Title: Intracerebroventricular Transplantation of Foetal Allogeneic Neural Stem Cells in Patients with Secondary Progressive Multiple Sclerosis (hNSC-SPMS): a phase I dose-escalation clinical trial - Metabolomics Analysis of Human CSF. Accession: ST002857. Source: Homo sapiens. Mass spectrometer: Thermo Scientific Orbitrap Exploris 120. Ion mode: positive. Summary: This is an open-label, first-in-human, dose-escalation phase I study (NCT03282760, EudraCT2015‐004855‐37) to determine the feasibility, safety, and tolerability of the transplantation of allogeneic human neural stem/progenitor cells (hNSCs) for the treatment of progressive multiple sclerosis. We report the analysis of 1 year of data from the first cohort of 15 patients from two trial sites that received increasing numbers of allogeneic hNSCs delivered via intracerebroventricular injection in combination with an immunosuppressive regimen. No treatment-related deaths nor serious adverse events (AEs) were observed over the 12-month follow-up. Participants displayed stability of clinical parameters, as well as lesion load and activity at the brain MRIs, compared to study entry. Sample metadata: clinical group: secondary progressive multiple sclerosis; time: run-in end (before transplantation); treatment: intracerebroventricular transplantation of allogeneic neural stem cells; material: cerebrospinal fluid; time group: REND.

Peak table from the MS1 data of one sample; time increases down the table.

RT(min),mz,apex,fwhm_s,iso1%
0.29,110.5218,1.5e5,2,-
0.30,303.8838,1.7e5,26,-
0.32,110.5219,1.3e5,8,-
0.33,149.9560,2.3e5,25,-
0.33,204.9668,1.1e5,27,-
0.41,259.4019,5.7e4,29,-
0.42,112.5198,5.5e4,5,-
0.43,177.9671,4.8e4,22,-
0.43,275.8888,1.2e5,25,-
0.46,101.0118,7.4e4,9,-
0.47,227.9828,4.7e4,25,-
0.48,258.8865,4.9e4,24,-
0.49,110.5218,9.8e4,2,-
0.49,163.9402,4.9e4,22,-
0.50,187.9595,4.9e4,12,-
0.51,110.5218,9.9e4,1,-
0.51,87.0918,5.3e4,22,-
0.53,99.0139,3.9e5,6,-
0.53,156.9660,1.9e5,26,-
0.56,110.5218,8.0e4,1,-
0.57,236.9387,7.1e4,25,-
0.57,183.9885,5.3e4,4,-
0.57,112.5198,4.6e4,3,-
0.58,71.5280,2.4e5,1,-
0.58,71.5292,4.8e5,1,-
0.59,103.5426,3.0e5,2,-
0.59,92.5225,2.2e5,2,-
0.59,281.5620,7.3e4,2,-
0.59,239.9666,7.0e5,2,13
0.59,143.9969,6.8e5,2,-
0.59,91.0276,4.8e5,2,-
0.59,255.9390,4.4e5,2,-
0.59,95.5458,3.7e5,2,-
0.59,218.1570,2.8e5,2,26
0.59,216.9506,2.3e5,2,-
0.59,82.0224,2.3e5,2,-
0.59,98.0346,1.9e5,2,-
0.59,99.0337,1.8e5,2,-
0.59,227.9445,1.8e5,2,-
0.59,90.0284,1.7e5,2,-
0.59,91.0236,1.6e5,2,-
0.59,78.0369,1.5e5,2,-
0.59,206.6490,1.5e5,2,-
0.59,97.9915,1.4e5,2,-
0.59,129.0181,1.4e5,2,-
0.59,140.5261,1.3e5,2,-
0.59,97.5339,1.3e5,1,-
0.59,70.5142,1.1e5,2,-
0.59,425.9524,1.0e5,2,-
0.59,136.0081,1.0e5,3,-
0.59,284.5803,9.7e4,2,-
0.59,103.5608,9.2e4,2,-
0.59,318.0710,7.8e4,2,-
0.59,476.3220,6.8e4,2,-
0.59,382.9285,5.5e4,2,-
0.59,115.0505,5.2e4,3,-
0.60,170.0410,6.2e5,2,-
0.60,139.5273,5.9e5,2,-
0.60,218.9836,5.3e5,2,-
0.60,244.9468,5.2e5,2,21
0.60,261.0055,4.7e5,2,24
0.60,257.9772,4.0e5,2,-
0.60,118.0351,3.6e5,2,-
0.60,84.9598,3.3e5,2,-
0.60,82.0395,3.3e5,2,-
0.60,97.0533,3.3e5,2,-
0.60,284.0214,3.2e5,2,-
0.60,110.5417,3.1e5,2,-
0.60,104.5417,2.4e5,2,-
0.60,317.0723,2.3e5,2,61
0.60,93.0389,2.3e5,2,-
0.60,156.0505,2.3e5,2,-
0.60,242.6232,1.8e5,2,34
0.60,423.9550,1.8e5,2,-
0.60,250.9605,1.7e5,2,-
0.60,142.0349,1.6e5,1,-
0.60,220.9811,1.6e5,2,-
0.60,171.0435,1.5e5,1,-
0.60,219.9845,1.5e5,2,-
0.60,234.9612,1.5e5,2,-
0.60,76.0394,1.5e5,2,-
0.60,119.0141,1.4e5,2,-
0.60,182.9624,1.3e5,2,-
0.60,165.0509,1.3e5,2,-
0.60,288.9559,1.3e5,2,-
0.60,90.0454,1.2e5,1,-
0.60,242.9949,1.2e5,2,-
0.60,79.5195,1.2e5,1,-
0.60,340.9167,1.1e5,2,-
0.60,270.0310,1.1e5,2,-
0.60,128.5197,9.8e4,2,-
0.60,107.0398,9.6e4,2,-
0.60,174.0247,8.8e4,2,-
0.60,276.9478,8.7e4,2,-
0.60,283.0262,7.3e4,2,-
0.60,303.0272,7.3e4,2,-
0.60,274.9393,7.2e4,1,-
0.60,142.0461,6.7e4,2,-
0.60,283.0313,6.4e4,2,-
0.60,141.0509,7.9e5,2,14
